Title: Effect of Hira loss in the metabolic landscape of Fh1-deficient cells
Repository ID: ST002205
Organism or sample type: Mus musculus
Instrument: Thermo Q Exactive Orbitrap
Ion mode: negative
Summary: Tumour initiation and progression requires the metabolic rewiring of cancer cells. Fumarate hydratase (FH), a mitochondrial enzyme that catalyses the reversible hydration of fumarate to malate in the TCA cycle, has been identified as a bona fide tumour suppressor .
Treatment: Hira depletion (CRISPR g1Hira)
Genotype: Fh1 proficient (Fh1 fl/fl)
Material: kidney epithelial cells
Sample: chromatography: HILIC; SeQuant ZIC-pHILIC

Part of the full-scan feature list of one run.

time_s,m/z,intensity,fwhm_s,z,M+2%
980,313.932,1.4e5,13,-,-
980,185.046,1.3e5,174,-,-
980,243.088,1.2e5,67,-,-
980,195.051,1.2e5,64,-,-
981,93.035,1.0e6,28,-,-
981,187.061,2.1e5,60,-,-
982,96.977,1.5e5,195,-,-
982,201.077,1.3e5,54,-,-
983,260.893,1.1e5,29,-,-
984,238.109,4.7e5,248,1,-
986,87.009,3.5e5,6,-,-
986,159.066,1.9e5,264,-,-
986,241.072,1.2e5,54,-,-
987,121.030,8.2e5,27,-,-
987,239.141,6.8e5,55,1,-
987,293.177,3.9e5,148,1,-
987,80.917,3.5e5,11,-,-
987,164.036,2.3e5,29,-,-
987,232.925,2.0e5,19,-,-
987,199.061,1.8e5,196,-,-
987,170.082,1.2e5,74,-,-
987,444.200,1.1e5,15,-,-
987,398.825,1.0e5,12,-,-
988,100.986,1.1e6,30,-,-
988,237.125,5.2e5,137,-,-
988,78.959,3.8e5,5,-,-
988,154.948,3.1e5,19,-,-
988,142.917,1.7e5,40,-,-
989,87.009,3.5e5,5,-,-
989,120.972,1.6e5,57,-,-
989,174.955,1.3e5,18,-,-
990,95.980,1.9e5,274,-,-
990,173.958,1.8e5,20,1,-
990,381.204,1.2e5,15,1,-
991,146.966,3.5e5,6,-,-
991,78.959,3.3e5,5,-,-
991,154.037,1.2e5,19,-,-
993,80.012,7.2e5,4,-,-
993,101.981,1.0e5,8,-,-
994,125.900,1.0e5,18,-,-
995,118.952,4.2e5,9,-,-
995,73.029,3.8e5,69,-,-
995,206.047,3.2e5,14,-,-
995,136.962,2.0e5,6,-,-
996,224.916,9.4e5,13,-,-
996,158.944,8.4e5,10,-,-
996,105.936,2.7e5,272,-,-
996,200.958,1.5e5,6,-,-
996,204.914,1.1e5,5,-,-
996,290.030,1.1e5,6,-,-
996,222.916,1.1e5,5,-,-
996,266.930,1.1e5,5,-,-
997,96.988,1.2e6,5,-,-
998,264.909,7.6e5,13,-,-
998,312.012,2.2e5,8,-,-
998,141.982,1.9e5,6,-,-
998,476.838,1.9e5,6,-,-
1000,186.973,5.6e5,21,-,-
1000,436.846,5.2e5,14,-,-
1000,396.862,4.9e5,11,-,-
1000,330.881,4.5e5,7,-,-
1000,191.951,4.4e5,7,-,-
1000,122.972,3.1e5,20,-,-
1000,257.923,2.9e5,18,-,-
1000,180.961,2.7e5,21,-,-
1000,134.973,2.5e5,15,-,-
1001,167.961,1.0e6,20,-,-
1001,150.963,8.4e5,22,-,-
1001,495.843,7.5e5,14,-,-
1001,370.873,5.8e5,15,-,-
1001,199.956,4.6e5,6,-,-
1001,716.790,4.5e5,9,-,-
1001,169.969,2.9e5,16,-,-
1001,403.879,2.8e5,16,-,-
1001,73.977,1.6e5,11,-,-
1001,80.011,1.4e5,25,-,-
1002,286.891,5.0e5,7,-,-
1002,188.930,4.7e5,11,-,-
1002,574.821,4.7e5,14,-,-
1002,376.866,4.3e5,10,-,-
1002,352.863,4.0e5,9,-,-
1002,392.856,3.3e5,8,-,-
1002,383.890,3.1e5,9,-,-
1002,142.983,2.8e5,16,-,-
1002,76.199,1.2e5,5,-,-
1003,468.856,1.2e6,14,-,-
1003,228.921,1.1e6,17,-,-
1003,228.923,1.0e6,18,-,-
1003,162.953,9.8e5,16,-,-
1003,449.862,9.3e5,15,-,-
1003,813.736,7.9e5,11,-,-
1003,91.639,7.6e5,6,-,-
1003,400.847,7.5e5,11,-,-
1003,482.872,7.4e5,15,-,-
1003,207.954,7.1e5,14,-,-
1003,792.743,5.9e5,6,-,-
1003,571.822,5.2e5,11,-,-
1003,873.380,5.0e5,7,-,-
1003,315.402,4.4e5,10,-,-
1003,211.953,3.7e5,8,-,-
